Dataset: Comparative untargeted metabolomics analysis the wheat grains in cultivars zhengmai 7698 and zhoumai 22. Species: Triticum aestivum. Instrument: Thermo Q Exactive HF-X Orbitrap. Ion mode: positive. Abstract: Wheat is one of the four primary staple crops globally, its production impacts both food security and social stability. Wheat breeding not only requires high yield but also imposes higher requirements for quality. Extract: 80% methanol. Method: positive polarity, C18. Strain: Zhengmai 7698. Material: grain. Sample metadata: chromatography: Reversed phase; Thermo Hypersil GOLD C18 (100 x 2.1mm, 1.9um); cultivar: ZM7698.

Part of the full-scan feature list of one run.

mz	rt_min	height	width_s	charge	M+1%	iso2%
130.982	0.90	3.5e6	30	-	-	-
139.039	0.96	7.0e6	16	-	-	-
149.024	0.99	3.5e6	39	-	-	-
227.939	1.05	5.7e6	27	-	-	-
169.050	1.05	4.4e6	40	-	-	-
308.900	1.05	3.5e6	24	1	18	-
189.993	1.06	1.7e7	35	-	-	-
167.972	1.06	1.2e7	26	-	-	-
136.953	1.06	1.1e7	33	-	-	-
118.943	1.06	1.1e7	34	-	-	-
177.956	1.06	9.3e6	28	-	-	-
191.972	1.06	9.1e6	36	-	-	-
175.977	1.06	7.3e6	27	1	7	-
176.985	1.06	7.1e6	38	-	-	-
135.945	1.06	6.2e6	26	-	-	-
217.988	1.06	4.8e6	25	-	-	-
153.956	1.06	3.6e6	22	-	-	-
138.954	1.12	1.4e7	6	-	-	-
187.082	1.12	6.2e6	5	-	-	-
193.999	1.12	5.9e6	6	-	-	-
140.949	1.12	5.8e6	6	-	-	-
161.972	1.12	5.4e6	6	-	-	-
177.025	1.12	5.1e6	6	-	-	-
181.998	1.12	3.7e6	6	-	-	-
160.974	1.12	3.6e6	6	-	-	-
189.025	1.12	3.3e6	6	-	-	-
120.020	1.13	2.5e7	5	1	10	3
152.969	1.13	2.3e7	6	-	-	-
146.035	1.13	2.2e7	5	1	13	6
161.066	1.13	2.1e7	5	1	3	14
139.951	1.13	2.0e7	6	1	4	-
151.009	1.13	1.9e7	5	1	13	17
137.030	1.13	1.8e7	5	1	16	19
163.045	1.13	1.6e7	6	1	11	16
253.932	1.13	1.4e7	4	1	13	14
167.983	1.13	1.4e7	6	-	-	-
121.941	1.13	1.2e7	6	-	-	-
200.973	1.13	1.2e7	4	-	-	-
165.025	1.13	1.1e7	6	1	13	16
179.983	1.13	1.1e7	6	-	-	-
134.959	1.13	1.0e7	6	-	-	-
154.965	1.13	9.4e6	6	-	-	-
151.045	1.13	9.1e6	5	1	15	17
267.948	1.13	8.1e6	4	1	22	14
178.985	1.13	8.1e6	7	-	-	-
263.942	1.13	8.0e6	6	1	16	15
107.001	1.13	7.7e6	5	-	-	-
235.947	1.13	7.6e6	6	1	14	14
165.061	1.13	7.5e6	5	1	13	13
247.015	1.13	6.9e6	5	1	28	28
235.921	1.13	6.8e6	4	-	-	-
123.014	1.13	6.7e6	5	1	17	24
185.066	1.13	6.4e6	5	-	-	-
120.943	1.13	6.4e6	6	-	-	-
133.999	1.13	6.0e6	5	1	12	20
231.035	1.13	6.0e6	6	-	-	-
148.051	1.13	5.3e6	5	-	-	-
234.961	1.13	5.2e6	5	-	-	-
106.004	1.13	5.1e6	5	-	-	-
131.055	1.13	4.9e6	5	1	17	20
193.001	1.13	4.8e6	6	-	-	-
221.931	1.13	4.7e6	6	1	16	15
128.025	1.13	4.7e6	5	-	-	-
214.989	1.13	4.6e6	4	-	-	-
249.926	1.13	4.4e6	6	-	-	-
249.937	1.13	4.3e6	4	-	-	-
261.031	1.13	4.2e6	4	1	26	28
175.045	1.13	3.9e6	5	-	-	-
259.015	1.13	3.7e6	4	1	26	25
180.981	1.13	3.6e6	6	-	-	-
185.030	1.13	3.4e6	6	-	-	-
135.957	1.14	2.0e7	6	-	-	-
102.971	1.14	1.3e7	6	-	-	-
117.040	1.14	1.1e7	5	1	14	17
134.035	1.14	1.1e7	5	1	11	-
114.988	1.14	1.0e7	5	1	12	-
102.010	1.14	8.8e6	5	-	-	-
216.951	1.14	8.6e6	5	-	-	-
161.030	1.14	8.1e6	6	1	15	51
160.051	1.14	7.7e6	5	1	14	-
129.040	1.14	6.0e6	5	1	14	15
177.061	1.14	5.4e6	6	-	-	-
232.923	1.14	5.2e6	6	1	17	93
161.012	1.14	5.1e6	6	-	-	-
204.929	1.14	4.6e6	7	-	-	-
191.040	1.14	3.4e6	6	-	-	-
116.986	1.15	1.4e7	6	-	-	-
143.002	1.15	6.6e6	7	-	-	-
148.976	1.15	4.6e6	6	-	-	-
120.981	1.16	1.0e7	6	-	-	-
126.092	1.17	2.3e7	4	1	8	-
144.102	1.17	7.3e6	4	-	-	-
143.118	1.17	6.5e6	3	-	-	-
133.097	1.18	4.1e6	2	-	-	-
131.129	1.18	7.8e6	3	-	-	-
156.042	1.19	3.7e6	6	-	-	-
156.077	1.20	1.8e7	3	-	-	-
236.905	1.20	1.0e7	2	1	12	28
237.040	1.21	1.3e7	2	-	-	-
336.844	1.21	1.3e7	3	-	-	-
223.025	1.21	9.6e6	3	-	-	-
488.789	1.21	9.6e6	2	1	17	48
199.085	1.21	7.8e6	3	-	-	-
404.828	1.21	7.3e6	2	-	-	-
354.816	1.21	5.1e6	2	-	-	-
572.751	1.21	4.5e6	2	-	-	-
355.814	1.21	4.5e6	3	-	-	-
352.816	1.21	3.4e6	3	-	-	-
358.835	1.22	1.2e7	3	-	-	-
190.912	1.22	8.7e6	3	-	-	-
510.783	1.22	5.1e6	3	-	-	-
504.767	1.22	3.5e6	3	-	-	-
442.796	1.22	2.2e7	3	1	5	38
546.728	1.22	1.8e7	3	-	-	-
628.691	1.22	1.6e7	3	1	10	-
231.989	1.22	1.4e7	3	-	-	-
710.654	1.22	1.4e7	2	-	-	-
376.807	1.22	1.2e7	3	-	-	-
294.843	1.22	1.2e7	3	-	-	-
610.719	1.22	1.1e7	3	-	-	-
794.615	1.22	1.1e7	2	-	-	-
712.652	1.22	9.6e6	3	-	-	-
796.614	1.22	8.5e6	2	-	-	-
462.766	1.22	7.9e6	3	-	-	-
880.575	1.22	7.7e6	2	-	-	-
878.576	1.22	7.7e6	3	-	-	-
694.680	1.22	7.4e6	3	-	-	-
612.717	1.22	6.5e6	3	-	-	-
778.641	1.22	5.6e6	3	-	-	-
696.678	1.22	4.5e6	3	-	-	-
586.876	1.22	4.3e6	2	-	-	-
862.603	1.22	4.0e6	2	-	-	-
780.640	1.22	3.8e6	2	-	-	-
670.838	1.22	3.7e6	2	-	-	-
864.601	1.22	3.6e6	2	-	-	-
946.564	1.22	3.4e6	2	-	-	-
628.779	1.23	1.6e7	2	-	-	-
544.818	1.23	1.1e7	2	-	-	-
418.953	1.23	9.0e6	3	-	-	-
630.777	1.23	8.2e6	2	-	-	-
334.992	1.23	7.5e6	3	-	-	-
549.003	1.23	6.7e6	2	-	-	-
235.057	1.23	4.3e6	3	-	-	-
502.915	1.23	3.4e6	2	-	-	-
376.895	1.24	2.4e7	2	-	-	-
460.856	1.24	1.4e7	2	-	-	-
280.818	1.24	1.3e7	2	-	-	-
410.985	1.24	1.2e7	4	1	10	13
532.703	1.24	8.4e6	2	-	-	-
534.700	1.24	8.2e6	2	-	-	-
282.816	1.24	7.5e6	2	-	-	-
378.893	1.24	6.7e6	2	-	-	-
366.867	1.24	6.6e6	2	-	-	-
448.741	1.24	4.8e6	2	-	-	-
181.962	1.24	4.6e6	2	-	-	-
419.035	1.24	4.3e6	2	-	-	-
528.844	1.24	3.6e6	3	-	-	-
449.068	1.24	3.5e6	2	-	-	-
227.116	1.24	3.4e6	3	-	-	-
194.033	1.24	3.4e6	4	-	-	-
372.235	1.25	1.3e7	2	-	-	-
452.915	1.25	1.0e7	2	-	-	-
363.008	1.25	7.5e6	3	-	-	-
454.912	1.25	5.9e6	2	-	-	-
259.985	1.25	4.5e6	3	-	-	-
212.852	1.26	2.0e7	3	-	-	-
192.999	1.26	1.4e7	4	-	-	-
217.155	1.26	1.4e7	2	-	-	-
373.030	1.26	1.3e7	4	-	-	-
551.089	1.26	1.2e7	3	1	19	15
282.905	1.26	1.2e7	3	-	-	-
130.098	1.26	1.1e7	3	-	-	-
114.893	1.26	1.1e7	3	-	-	-
110.072	1.26	1.1e7	4	-	-	-
247.913	1.26	9.5e6	3	-	-	-
158.093	1.26	9.5e6	3	-	-	-
246.181	1.26	9.2e6	2	-	-	-
170.093	1.26	8.4e6	3	-	-	-
176.116	1.26	8.0e6	3	-	-	-
116.071	1.26	7.9e6	3	-	-	-
513.123	1.26	7.0e6	4	-	-	-
284.903	1.26	6.5e6	2	-	-	-
497.145	1.26	6.4e6	3	1	30	-
417.922	1.26	6.2e6	3	-	-	-
356.837	1.26	5.8e6	2	-	-	-
530.942	1.26	5.6e6	2	-	-	-
528.945	1.26	5.2e6	2	-	-	-
411.099	1.26	4.9e6	4	1	27	-
325.039	1.26	4.9e6	3	-	-	-
427.076	1.26	4.4e6	4	-	-	-
395.059	1.26	4.4e6	4	-	-	-
214.850	1.26	4.3e6	3	-	-	-
287.084	1.26	3.8e6	3	-	-	-
321.845	1.26	3.7e6	2	-	-	-
266.160	1.27	2.4e7	2	-	-	-
174.896	1.27	1.1e7	3	-	-	-
517.012	1.27	1.1e7	3	1	16	18
254.019	1.27	1.1e7	3	-	-	-
291.975	1.27	9.2e6	3	-	-	-
209.957	1.27	9.0e6	3	-	-	-
723.196	1.27	7.4e6	4	1	31	12
379.966	1.27	6.9e6	3	-	-	-
439.038	1.27	5.0e6	3	-	-	-
152.071	1.27	5.0e6	2	-	-	-
344.905	1.27	4.9e6	3	-	-	-
169.097	1.27	4.0e6	2	-	-	-
222.988	1.27	3.9e6	3	-	-	-
392.039	1.27	3.7e6	3	-	-	-
418.155	1.27	3.6e6	4	-	-	-
134.058	1.27	3.6e6	3	-	-	-
552.072	1.27	3.4e6	2	-	-	-
303.061	1.27	3.4e6	3	-	-	-
155.043	1.28	1.1e7	4	-	-	-
185.032	1.28	6.3e6	3	-	-	-
476.161	1.29	2.2e7	3	1	14	-
216.063	1.29	1.3e7	4	-	-	-
335.074	1.29	7.9e6	4	-	-	-
322.970	1.29	5.9e6	4	-	-	-
461.046	1.29	5.6e6	4	-	-	-
181.071	1.29	5.2e6	4	-	-	-
206.055	1.29	4.1e6	5	-	-	-
707.222	1.29	4.0e6	4	1	29	-
109.029	1.29	3.7e6	4	-	-	-
293.027	1.29	3.7e6	3	-	-	-
432.171	1.30	2.1e7	3	1	20	-
279.048	1.30	1.9e7	3	-	-	-
285.014	1.30	1.0e7	3	-	-	-
277.140	1.30	6.2e6	3	-	-	-
367.140	1.30	5.6e6	3	-	-	-
623.098	1.30	5.0e6	4	-	-	-
281.063	1.30	3.6e6	3	-	-	-
441.177	1.31	1.7e7	2	-	-	-
125.000	1.31	1.3e7	4	-	-	-
247.058	1.31	9.5e6	3	-	-	-
293.084	1.31	6.8e6	3	-	-	-
263.074	1.31	4.9e6	4	-	-	-
236.993	1.31	4.8e6	3	-	-	-
186.017	1.31	4.2e6	3	-	-	-
235.022	1.31	4.2e6	3	-	-	-
267.039	1.31	3.7e6	3	-	-	-
443.075	1.31	3.5e6	2	-	-	-
397.074	1.31	3.4e6	4	-	-	-
189.135	1.31	2.5e7	3	1	9	-
205.068	1.31	2.4e7	3	1	9	-
183.086	1.31	1.7e7	4	-	-	-
515.213	1.31	1.2e7	3	1	21	-
191.032	1.31	1.2e7	3	-	-	-
316.117	1.31	8.0e6	2	-	-	-
203.053	1.31	7.3e6	6	-	-	-
383.095	1.31	7.1e6	2	-	-	-
291.130	1.31	6.4e6	3	-	-	-
132.066	1.31	4.8e6	3	-	-	-
215.018	1.31	4.2e6	3	-	-	-
272.134	1.31	4.2e6	4	-	-	-
358.175	1.31	4.1e6	2	-	-	-
165.076	1.32	1.2e7	4	-	-	-
175.058	1.32	8.8e6	3	-	-	-
176.103	1.32	6.1e6	7	-	-	-
153.076	1.32	5.7e6	9	-	-	-
292.198	1.32	3.8e6	3	-	-	-
177.062	1.32	3.6e6	5	-	-	-
206.046	1.33	1.1e7	3	-	-	-
331.117	1.33	1.0e7	2	-	-	-
413.145	1.33	8.9e6	2	-	-	-
221.482	1.33	6.1e6	2	-	-	-
135.065	1.33	5.6e6	9	-	-	-
340.081	1.33	5.5e6	4	-	-	-
234.097	1.33	3.5e6	10	-	-	-
158.040	1.33	1.9e7	2	-	-	-
301.143	1.33	1.2e7	3	1	20	-
339.099	1.33	9.3e6	2	-	-	-
301.152	1.33	8.6e6	3	-	-	-
159.077	1.33	7.5e6	4	-	-	-
221.487	1.34	1.0e7	3	-	-	-
157.046	1.34	1.5e7	3	-	-	-
469.323	1.34	7.5e6	2	-	-	-
507.279	1.34	6.6e6	1	-	-	-
492.268	1.34	4.4e6	1	-	-	-
564.213	1.35	2.2e7	2	1	24	-
439.142	1.35	2.0e7	3	1	22	-
549.214	1.35	1.0e7	2	-	-	-
236.162	1.35	9.3e6	4	-	-	-
117.745	1.35	9.2e6	2	-	-	-
489.114	1.35	1.7e7	4	-	-	-
166.053	1.35	5.6e6	4	-	-	-
116.046	1.35	3.8e6	3	-	-	-
300.963	1.35	3.4e6	6	-	-	-
814.282	1.36	1.2e7	2	1	22	-
638.209	1.36	1.0e7	4	1	27	-
270.101	1.36	5.1e6	4	-	-	-
417.160	1.36	4.2e6	1	-	-	-
116.071	1.37	2.5e7	1	-	-	-
594.224	1.37	1.8e7	3	1	24	-
624.235	1.37	8.0e6	3	-	-	-
221.493	1.37	6.4e6	4	-	-	-
432.171	1.37	2.6e7	4	1	18	-
685.238	1.37	1.4e7	5	-	-	-
266.123	1.37	1.3e7	4	-	-	-
608.239	1.37	9.2e6	5	1	31	-
462.181	1.37	8.0e6	4	-	-	-
248.113	1.37	7.7e6	5	-	-	-
501.167	1.37	5.5e6	3	-	-	-
192.087	1.37	5.2e6	7	-	-	-
306.202	1.37	3.4e6	3	-	-	-
475.177	1.38	2.3e7	4	-	-	-
122.071	1.38	1.7e7	5	-	-	-
144.048	1.38	9.9e6	7	-	-	-
505.176	1.38	9.8e6	5	-	-	-
112.051	1.38	5.5e6	5	-	-	-
261.037	1.38	4.7e6	10	-	-	-
472.166	1.38	3.7e6	4	-	-	-
273.064	1.38	3.5e6	6	-	-	-
867.237	1.38	1.7e7	3	1	32	16
1047.301	1.38	8.9e6	3	1	51	-
687.174	1.38	8.9e6	3	-	-	-
343.124	1.38	7.7e6	9	-	-	-
1029.290	1.38	6.2e6	3	-	-	-
255.134	1.38	5.9e6	4	-	-	-
457.166	1.38	4.2e6	2	-	-	-
768.245	1.38	3.4e6	13	2	83	-
667.228	1.39	2.0e7	5	1	29	-
446.187	1.39	9.1e6	5	1	24	-
414.161	1.39	6.8e6	4	-	-	-
222.097	1.39	4.9e6	6	-	-	-
649.219	1.40	2.5e7	5	1	27	-
187.108	1.40	2.4e7	5	1	10	-
342.139	1.40	2.2e7	5	1	13	-
163.060	1.40	1.8e7	8	-	-	-
305.134	1.40	1.5e7	5	-	-	-
204.087	1.40	1.4e7	5	-	-	-
241.071	1.40	1.4e7	5	1	10	-
253.071	1.40	1.4e7	5	1	12	-
229.071	1.40	1.3e7	6	-	-	-
230.096	1.40	1.2e7	5	1	22	-
287.080	1.40	1.1e7	5	-	-	-
174.076	1.40	1.0e7	7	-	-	-
247.081	1.40	1.0e7	6	-	-	-
494.187	1.40	1.0e7	5	1	23	-
458.187	1.40	1.0e7	4	-	-	-
223.060	1.40	9.5e6	6	-	-	-
186.076	1.40	6.2e6	6	-	-	-
117.055	1.40	5.8e6	16	-	-	-
276.119	1.40	5.8e6	5	-	-	-
126.066	1.40	5.7e6	4	-	-	-
259.081	1.40	5.7e6	7	-	-	-
143.081	1.40	5.6e6	5	-	-	-
211.060	1.40	5.3e6	5	-	-	-
251.076	1.40	5.1e6	5	-	-	-
161.092	1.40	5.1e6	5	-	-	-
175.108	1.40	5.0e6	5	-	-	-
811.271	1.40	4.8e6	3	-	-	-
151.039	1.40	4.6e6	7	-	-	-
258.181	1.40	3.7e6	3	-	-	-
261.181	1.40	3.7e6	4	-	-	-
671.200	1.40	3.5e6	5	-	-	-
124.039	1.41	2.5e7	6	-	-	-
271.081	1.41	2.4e7	7	1	17	-
332.134	1.41	2.4e7	5	1	15	-
347.095	1.41	2.1e7	7	1	16	-
203.150	1.41	1.9e7	10	-	-	-
111.044	1.41	1.6e7	8	-	-	-
256.082	1.41	1.5e7	6	-	-	-
141.102	1.41	1.2e7	4	-	-	-
115.039	1.41	1.1e7	9	-	-	-
134.081	1.41	1.1e7	6	-	-	-
236.149	1.41	1.1e7	5	-	-	-
160.097	1.41	1.1e7	6	-	-	-
241.038	1.41	1.1e7	4	-	-	-
620.240	1.41	9.7e6	5	1	30	-
220.082	1.41	9.5e6	5	-	-	-
129.055	1.41	9.3e6	10	-	-	-
307.102	1.41	7.6e6	7	-	-	-
128.071	1.41	6.7e6	8	-	-	-
504.192	1.41	6.1e6	6	-	-	-
186.106	1.41	5.3e6	5	-	-	-
157.097	1.41	5.2e6	4	-	-	-
303.155	1.41	5.2e6	5	-	-	-
291.130	1.41	5.2e6	5	-	-	-
141.018	1.41	5.1e6	7	-	-	-
113.024	1.41	5.1e6	202	-	-	-
171.077	1.41	4.9e6	5	-	-	-
196.082	1.41	4.7e6	5	-	-	-
193.050	1.41	4.5e6	6	-	-	-
349.135	1.41	4.2e6	5	-	-	-
197.048	1.41	3.9e6	6	-	-	-
193.071	1.41	3.9e6	5	-	-	-
150.078	1.41	3.8e6	4	-	-	-
159.065	1.41	3.4e6	9	-	-	-
163.039	1.41	3.3e6	7	-	-	-
233.059	1.42	1.5e7	5	-	-	-
509.148	1.42	1.1e7	7	1	28	-
252.109	1.42	9.7e6	5	-	-	-
162.076	1.42	9.6e6	8	-	-	-
291.064	1.42	9.6e6	5	-	-	-
247.177	1.42	8.2e6	4	-	-	-
200.128	1.42	7.3e6	5	-	-	-
181.049	1.42	7.2e6	9	-	-	-
249.076	1.42	6.9e6	5	-	-	-
203.139	1.42	6.7e6	5	-	-	-
290.080	1.42	6.4e6	5	-	-	-
